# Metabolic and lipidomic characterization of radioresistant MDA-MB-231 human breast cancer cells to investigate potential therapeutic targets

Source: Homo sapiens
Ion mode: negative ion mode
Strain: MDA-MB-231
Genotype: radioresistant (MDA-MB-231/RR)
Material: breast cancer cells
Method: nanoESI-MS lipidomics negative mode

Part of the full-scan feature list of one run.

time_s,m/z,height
98,766.5,4.4e3
98,806.1,3.5e3
98,578.3,5.7e3
98,590.2,5.4e3
98,509.1,4.6e3
98,598.0,3.9e3
98,566.6,3.8e3
98,819.6,3.7e3
98,640.3,3.0e3
98,748.7,5.2e3
98,790.7,3.4e3
98,589.7,3.4e3
98,591.1,3.7e3
98,667.2,3.3e3
98,844.4,3.3e3
98,1059.7,2.8e3
98,804.4,2.8e3
99,749.6,4.1e3
99,637.1,4.1e3
99,581.0,3.2e3
99,540.3,3.1e3
99,775.7,2.9e3
99,616.8,2.8e3
99,548.3,2.8e3
99,789.6,6.1e3
99,593.5,4.2e3
99,510.6,3.6e3
99,820.5,3.3e3
99,615.4,4.1e3
99,575.8,3.6e3
99,887.3,3.3e3
99,722.6,3.2e3
99,550.5,3.6e3
99,1042.4,3.0e3
99,583.5,5.4e3
99,614.0,4.5e3
99,749.6,3.3e3
99,1067.2,3.2e3
99,611.8,5.8e3
99,582.3,6.6e3
99,819.4,3.8e3
99,764.5,3.3e3
99,1055.3,2.9e3
99,1014.6,2.8e3
99,550.0,5.0e3
99,588.7,3.6e3
99,750.7,3.4e3
100,616.4,6.5e3
100,747.7,5.7e3
100,632.6,4.1e3
100,836.5,3.9e3
100,642.3,3.3e3
100,774.3,2.9e3
100,580.1,5.5e3
100,766.5,4.8e3
100,593.2,4.7e3
100,624.4,2.8e3
100,578.0,7.1e3
100,567.8,5.3e3
100,510.1,2.9e3
100,575.4,2.8e3
100,568.2,7.1e3
100,626.1,3.7e3
100,883.5,3.0e3
100,888.6,2.9e3
100,622.1,2.8e3
100,534.6,5.1e3
100,792.4,4.8e3
100,834.7,4.0e3
100,748.5,4.9e3
100,667.1,3.9e3
100,577.3,3.7e3
100,773.6,3.5e3
100,863.6,4.3e3
100,630.1,3.9e3
100,540.1,3.7e3
100,576.1,5.6e3
100,592.4,5.2e3
100,550.6,3.1e3
100,1059.3,3.0e3
101,559.9,3.8e3
101,722.5,3.8e3
101,552.3,3.7e3
101,766.6,3.7e3
101,1012.7,2.9e3
101,551.8,3.8e3
101,601.0,3.3e3
101,721.6,3.2e3
101,776.6,3.0e3
101,790.4,6.4e3
101,818.3,5.7e3
101,580.3,5.6e3
101,805.8,4.5e3
101,615.1,4.4e3
101,626.2,4.1e3
101,639.6,3.7e3
101,775.6,3.6e3
101,589.7,3.4e3
101,629.1,3.1e3
101,789.4,7.0e3
101,718.6,6.2e3
101,887.6,5.5e3
101,790.1,5.2e3
101,567.1,4.6e3
101,834.8,3.7e3
101,511.3,3.6e3
101,549.1,3.5e3
101,484.1,3.2e3
101,591.5,3.1e3
101,861.5,2.9e3
101,811.6,2.8e3
101,818.5,7.1e3
101,595.2,5.8e3
101,595.7,4.2e3
101,831.0,3.9e3
101,1063.5,3.7e3
101,534.0,3.5e3
101,593.0,3.4e3
101,774.5,3.4e3
101,745.5,3.0e3
101,765.6,2.9e3
101,1069.7,2.9e3
101,512.2,2.8e3
101,558.6,6.1e3
101,761.6,5.7e3
101,590.1,5.1e3
101,861.6,4.5e3
101,560.6,3.7e3
101,764.4,3.3e3
101,887.3,3.3e3
101,1102.0,3.0e3
101,624.1,3.0e3
101,548.1,3.0e3
101,1055.0,2.9e3
101,568.9,2.9e3
101,747.2,2.8e3
101,782.0,2.8e3
101,782.5,2.8e3
101,883.6,3.8e3
101,599.4,3.4e3
101,836.5,3.3e3
101,634.2,3.1e3
101,1033.7,3.0e3
101,655.9,3.0e3
101,621.6,2.9e3
101,886.0,6.5e3
101,612.0,6.2e3
101,757.7,5.5e3
101,599.8,5.0e3
101,624.0,4.1e3
101,581.3,3.8e3
101,774.5,3.6e3
101,1089.0,2.9e3
102,1067.6,5.6e3
102,1038.4,5.0e3
102,1042.0,3.8e3
102,1030.5,3.7e3
102,639.4,3.4e3
102,1052.4,3.0e3
102,1012.5,2.8e3
102,592.0,5.4e3
102,805.2,4.5e3
102,579.5,4.3e3
102,634.1,4.0e3
102,1062.5,3.8e3
102,783.4,3.7e3
102,654.5,3.5e3
102,864.6,3.0e3
102,1110.3,3.0e3
102,655.1,2.9e3
102,758.8,4.5e3
102,1060.5,4.3e3
102,775.6,4.0e3
102,1085.4,3.6e3
102,1057.7,3.5e3
102,1062.2,3.5e3
102,1090.6,3.3e3
102,1071.0,3.3e3
102,1012.6,3.2e3
102,1090.2,3.1e3
102,1110.5,3.0e3
102,510.2,3.0e3
102,641.0,3.0e3
102,1014.5,2.8e3
102,582.2,6.6e3
102,568.4,5.9e3
102,783.9,5.9e3
102,558.4,5.2e3
102,1068.9,5.2e3
102,618.0,5.1e3
102,834.3,5.1e3
102,613.9,4.9e3
102,631.0,4.9e3
102,550.2,4.9e3
102,1040.8,4.5e3
102,1040.0,4.1e3
102,1112.0,4.0e3
102,1037.8,3.7e3
102,1058.0,3.4e3
102,1038.2,3.4e3
